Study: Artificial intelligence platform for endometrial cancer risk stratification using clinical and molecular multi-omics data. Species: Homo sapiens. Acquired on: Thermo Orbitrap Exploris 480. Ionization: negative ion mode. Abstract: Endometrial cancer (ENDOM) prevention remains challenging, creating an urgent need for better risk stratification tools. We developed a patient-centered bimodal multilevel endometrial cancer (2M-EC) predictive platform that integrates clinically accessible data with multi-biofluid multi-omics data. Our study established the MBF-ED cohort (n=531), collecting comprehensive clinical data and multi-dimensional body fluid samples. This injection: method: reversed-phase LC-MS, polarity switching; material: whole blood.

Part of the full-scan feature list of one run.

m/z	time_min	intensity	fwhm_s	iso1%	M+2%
552.331	8.07	5.7e7	6	27	6
626.345	8.08	9.8e7	3	33	8
552.309	8.08	7.0e7	3	32	6
250.145	8.09	2.7e7	3	14	-
498.930	8.10	5.4e7	4	10	5
453.322	8.11	1.4e7	4	-	-
267.196	8.11	9.5e6	3	20	-
165.041	8.11	8.3e6	3	-	-
487.327	8.11	7.4e6	5	31	-
578.346	8.12	1.8e8	3	29	6
504.309	8.12	1.1e8	3	29	5
279.233	8.12	3.2e7	3	18	-
581.321	8.12	1.1e7	3	31	-
564.330	8.12	1.1e7	3	27	-
570.341	8.12	9.2e6	3	34	-
197.155	8.13	8.2e7	4	13	-
524.278	8.16	2.0e8	3	29	6
602.346	8.17	2.3e8	4	35	7
528.309	8.17	1.8e8	4	32	6
297.243	8.17	5.1e7	4	21	2
303.233	8.17	1.9e7	4	19	-
588.330	8.17	1.3e7	4	33	-
605.320	8.17	1.3e7	3	34	9
1067.609	8.17	7.9e6	3	69	23
185.155	8.20	8.9e6	3	14	-
578.346	8.21	5.1e8	5	31	6
504.309	8.21	4.5e8	5	29	5
279.233	8.21	4.8e7	5	24	3
564.330	8.21	3.1e7	5	34	5
1097.677	8.21	3.0e7	4	61	21
477.281	8.21	2.1e7	3	-	-
453.322	8.21	1.5e7	4	28	-
581.320	8.22	2.6e7	5	28	8
378.241	8.22	1.8e7	5	25	4
500.278	8.24	3.0e8	4	28	5
530.895	8.24	1.9e7	4	9	37
481.353	8.24	1.8e7	6	29	6
466.294	8.24	1.4e7	4	26	4
247.170	8.24	1.3e7	4	17	-
1019.609	8.24	1.2e7	3	54	19
205.160	8.25	2.2e8	3	14	1
540.330	8.25	1.3e7	4	29	8
468.970	8.27	9.6e6	4	9	-
449.254	8.28	4.7e7	4	28	5
243.196	8.28	9.1e6	3	15	-
995.610	8.29	1.3e7	4	52	21
476.278	8.30	4.1e8	4	25	4
526.294	8.31	1.4e7	3	28	-
405.264	8.31	7.9e6	3	28	-
325.238	8.32	8.5e6	8	20	-
223.170	8.33	2.4e8	3	15	1
313.238	8.33	3.0e7	3	20	2
100.934	8.33	2.2e7	23	-	-
281.248	8.36	1.7e7	3	23	-
604.361	8.37	7.5e7	3	35	8
530.325	8.37	6.4e7	3	31	5
607.336	8.37	7.8e6	3	28	-
628.361	8.38	7.4e6	3	36	-
319.264	8.39	1.0e7	4	26	-
363.254	8.39	9.7e6	6	25	-
554.346	8.41	3.9e8	4	30	-
255.233	8.41	7.4e7	5	17	1
1049.677	8.41	2.1e7	4	59	21
249.186	8.43	1.6e7	3	18	-
211.170	8.44	1.7e7	3	14	-
301.166	8.45	3.9e7	3	17	6
502.294	8.45	2.2e7	5	33	-
526.294	8.45	2.2e7	5	30	-
351.254	8.46	8.9e6	17	25	-
439.343	8.46	8.7e6	5	29	-
489.358	8.48	3.5e7	4	34	9
580.362	8.48	2.9e7	3	33	-
506.325	8.48	2.2e7	3	27	-
299.259	8.48	1.6e7	5	21	-
281.248	8.48	7.8e6	4	-	-
339.254	8.49	2.1e7	7	20	-
199.170	8.50	4.5e8	3	13	1
452.278	8.50	4.6e7	3	23	-
694.502	8.50	4.0e7	3	43	9
554.346	8.51	5.1e8	6	30	6
480.309	8.51	5.1e8	6	25	5
540.330	8.51	4.4e7	5	29	6
557.320	8.51	4.3e7	5	26	7
365.269	8.51	1.5e7	4	23	-
435.311	8.51	1.0e7	5	30	-
1049.677	8.53	2.6e7	6	56	22
249.186	8.56	4.6e7	3	16	-
295.228	8.56	1.6e7	3	20	-
1075.693	8.57	9.7e6	4	51	18
223.028	8.57	8.5e6	3	-	-
580.361	8.59	2.7e8	5	31	7
506.325	8.59	2.5e8	5	27	5
281.248	8.59	2.7e7	8	19	3
566.346	8.59	1.9e7	5	30	6
1101.708	8.59	1.2e7	3	60	20
265.148	8.60	2.4e8	5	13	4
452.278	8.60	1.6e8	4	22	4
583.336	8.60	2.0e7	6	28	6
225.186	8.61	1.4e8	3	14	1
365.269	8.61	8.4e7	4	22	3
